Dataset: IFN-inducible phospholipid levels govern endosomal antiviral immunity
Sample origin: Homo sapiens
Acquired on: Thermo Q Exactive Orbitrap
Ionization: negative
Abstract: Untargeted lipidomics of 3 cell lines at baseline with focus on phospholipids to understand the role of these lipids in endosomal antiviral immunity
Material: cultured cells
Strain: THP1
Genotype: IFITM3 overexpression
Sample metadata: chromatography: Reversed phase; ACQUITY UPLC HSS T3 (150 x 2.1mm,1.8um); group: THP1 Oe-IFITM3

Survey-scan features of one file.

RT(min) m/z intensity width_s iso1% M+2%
12.70 842.550 2.4e4 21 - -
12.70 853.539 2.1e4 8 - -
12.72 892.572 3.9e4 11 - -
12.72 878.556 2.8e4 14 66 -
12.72 834.569 2.5e4 11 - -
12.72 843.653 2.2e4 74 - -
12.72 725.514 1.8e4 11 - -
12.75 1096.705 1.0e5 8 63 20
12.75 1110.720 8.8e4 10 61 24
12.75 726.511 7.6e4 26 - -
12.75 735.544 3.9e4 7 - -
12.75 1050.696 2.5e4 10 - -
12.75 1423.070 2.0e4 7 88 -
12.75 233.155 1.5e4 11 - -
12.75 187.097 1.4e4 82 - -
12.77 831.494 6.7e4 23 - -
12.79 828.522 9.1e4 29 39 -
12.79 832.542 8.0e4 8 36 -
12.79 684.428 6.6e4 178 - -
12.79 809.515 6.2e4 47 - -
12.79 785.596 4.6e4 12 - -
12.79 379.360 4.2e4 7 - -
12.79 1452.049 3.2e4 11 68 -
12.79 212.979 2.2e4 168 - -
12.79 403.308 1.6e4 12 - -
12.81 814.505 9.8e4 25 48 -
12.81 708.526 7.9e4 30 43 -
12.81 1478.066 5.1e4 12 55 -
12.81 642.381 4.5e4 138 46 -
12.81 1449.085 4.4e4 10 52 -
12.81 807.631 2.5e4 82 - -
12.81 920.566 2.3e4 26 - -
12.81 194.989 2.0e4 60 - -
12.81 891.681 1.8e4 68 - -
12.81 206.007 1.6e4 18 - -
12.81 240.970 1.5e4 15 - -
12.84 850.599 7.0e4 38 - -
12.84 507.375 4.4e4 143 - -
12.84 1479.120 2.7e4 12 - -
12.84 848.523 2.6e4 19 - -
12.84 1027.756 1.7e4 7 - -
12.86 798.569 6.5e4 27 65 -
12.86 1480.119 5.0e4 10 - -
12.86 878.517 3.1e4 31 - -
12.86 1493.137 2.8e4 12 109 -
12.86 919.634 2.0e4 8 - -
12.88 773.585 6.1e4 15 - -
12.88 746.584 4.8e4 7 - -
12.88 874.528 4.5e4 25 - -
12.88 794.575 2.6e4 18 - -
12.88 787.603 2.6e4 18 - -
12.88 1421.047 2.5e4 11 - -
12.88 851.497 2.2e4 18 - -
12.88 665.358 1.8e4 11 - -
12.91 209.067 9.1e4 272 - -
12.91 445.355 4.8e4 160 - -
12.91 887.533 4.3e4 30 64 -
12.91 802.641 3.4e4 20 - -
12.91 656.397 2.5e4 68 - -
12.91 987.789 1.6e4 7 - -
12.93 692.622 7.6e4 11 58 -
12.93 662.479 5.0e4 20 52 -
12.93 706.638 4.6e4 8 - -
12.93 1467.093 3.8e4 15 87 44
12.93 876.542 3.4e4 26 - -
12.93 848.481 3.3e4 18 - -
12.93 864.453 2.8e4 10 - -
12.93 682.594 2.7e4 10 - -
12.93 596.374 2.0e4 8 - -
12.95 1496.077 7.2e4 12 88 -
12.95 849.504 7.0e4 12 56 -
12.95 861.518 6.6e4 25 - -
12.95 851.602 4.4e4 32 - -
12.95 886.524 2.8e4 34 - -
12.97 837.587 8.4e4 40 - -
12.97 952.555 3.4e4 41 - -
12.97 951.642 3.0e4 8 - -
12.97 561.225 2.8e4 121 - -
12.97 1420.041 2.8e4 14 - -
12.97 158.892 1.7e4 14 - -
13.00 641.379 8.2e4 167 - -
13.00 1472.070 8.0e4 25 99 51
13.00 1446.060 8.0e4 12 84 34
13.00 756.485 5.1e4 18 43 -
13.00 769.522 5.1e4 25 - -
13.00 860.558 5.1e4 26 - -
13.00 795.600 4.8e4 12 77 64
13.00 860.513 4.2e4 23 - -
13.00 778.509 3.7e4 15 - -
13.00 473.172 3.5e4 123 - -
13.00 900.543 3.4e4 31 - -
13.00 774.568 3.1e4 16 - -
13.00 559.310 2.6e4 27 - -
13.00 607.366 2.6e4 8 - -
13.00 877.506 2.3e4 21 - -
13.00 824.484 2.2e4 8 - -
13.00 379.280 2.1e4 21 - -
13.00 986.783 2.1e4 10 - -
13.00 293.181 2.1e4 190 - -
13.00 699.512 2.0e4 26 - -
13.00 238.949 1.8e4 11 - -
13.00 904.611 1.7e4 25 - -
13.02 168.002 1.0e5 8 - -
13.02 808.515 9.6e4 29 - -
13.02 401.132 9.1e4 170 - -
13.02 896.566 9.0e4 32 55 -
13.02 265.149 8.4e4 279 - -
13.02 796.514 8.2e4 16 - -
13.02 367.245 8.1e4 10 - -
13.02 818.551 8.1e4 25 - -
13.02 822.531 8.0e4 29 - -
13.02 180.033 7.7e4 164 - -
13.02 797.516 7.2e4 16 33 -
13.02 331.269 6.9e4 120 - -
13.02 825.506 6.2e4 33 41 -
13.02 241.145 6.2e4 15 - -
13.02 799.488 6.0e4 18 51 -
13.02 287.045 5.5e4 30 - -
13.02 658.484 5.5e4 20 38 -
13.02 936.703 5.2e4 15 73 -
13.02 242.177 4.8e4 247 - -
13.02 359.085 4.7e4 181 - -
13.02 170.833 4.5e4 44 - -
13.02 240.161 4.4e4 31 - -
13.02 882.585 4.3e4 8 74 -
13.02 760.383 4.2e4 19 65 -
13.02 595.373 4.2e4 159 - -
13.02 843.653 4.1e4 8 68 -
13.02 473.284 4.1e4 25 - -
13.02 773.475 3.9e4 18 - -
13.02 544.282 3.9e4 11 - -
13.02 605.448 3.8e4 178 - -
13.02 174.002 3.7e4 10 - -
13.02 212.006 3.7e4 100 - -
13.02 691.540 3.6e4 163 - -
13.02 207.012 3.6e4 186 - -
13.02 368.243 3.5e4 8 - -
13.02 926.538 3.5e4 25 - -
13.02 265.012 3.4e4 7 - -
13.02 1042.719 3.3e4 26 67 -
13.02 313.176 3.3e4 229 - -
13.02 894.660 3.2e4 41 81 -
13.02 249.154 3.2e4 5 - -
13.02 1014.683 3.2e4 11 - -
13.02 782.571 3.1e4 15 - -
13.02 953.509 3.0e4 16 77 -
13.02 1056.734 2.9e4 23 - -
13.02 940.554 2.9e4 22 - -
13.02 856.692 2.9e4 7 - -
13.02 365.269 2.8e4 10 - -
13.02 751.493 2.8e4 18 - -
13.02 1456.067 2.5e4 27 - -
13.02 1068.734 2.5e4 23 78 -
13.02 369.242 2.4e4 14 - -
13.02 154.050 2.3e4 30 - -
13.02 268.069 2.3e4 47 - -
13.02 938.542 2.2e4 18 - -
13.02 619.464 2.1e4 25 - -
13.02 154.947 2.1e4 12 - -
13.02 913.555 2.1e4 26 - -
13.02 925.601 2.1e4 30 - -
13.02 697.387 1.8e4 25 - -
13.02 966.569 1.7e4 21 - -
13.04 875.539 6.4e4 26 - -
13.04 901.555 5.4e4 23 41 -
13.04 447.136 5.4e4 233 - -
13.04 655.395 5.0e4 155 - -
13.04 770.498 4.0e4 19 - -
13.04 679.406 3.0e4 163 60 -
13.04 168.836 3.0e4 40 - -
13.04 890.523 2.9e4 27 89 -
13.04 183.011 2.8e4 272 - -
13.04 1082.749 2.8e4 18 - -
13.04 1070.746 2.5e4 22 - -
13.04 268.193 2.4e4 15 - -
13.04 535.388 2.3e4 64 - -
13.04 900.592 2.2e4 10 - -
13.04 798.482 2.1e4 7 - -
13.04 194.988 1.8e4 12 - -
13.04 821.645 1.8e4 44 - -
13.06 667.518 8.2e4 7 - -
13.06 643.378 2.3e4 47 - -
13.06 979.525 2.2e4 10 - -
13.09 637.420 5.5e4 173 51 -
13.09 467.412 5.4e4 5 - -
13.09 924.598 3.7e4 37 - -
13.09 685.428 3.1e4 143 - -
13.09 673.397 2.3e4 154 - -
13.11 904.533 3.3e4 22 - -
13.11 507.381 3.2e4 18 - -
13.11 402.133 2.4e4 164 - -
13.13 684.500 8.5e4 25 47 -
13.13 803.526 5.7e4 30 - -
13.13 823.534 4.2e4 30 - -
13.13 519.392 2.2e4 128 - -
13.13 380.161 1.3e4 5 - -
13.16 753.535 4.3e4 30 - -
13.16 164.082 2.7e4 16 - -
13.16 178.098 2.3e4 23 - -
13.16 233.155 1.8e4 30 - -
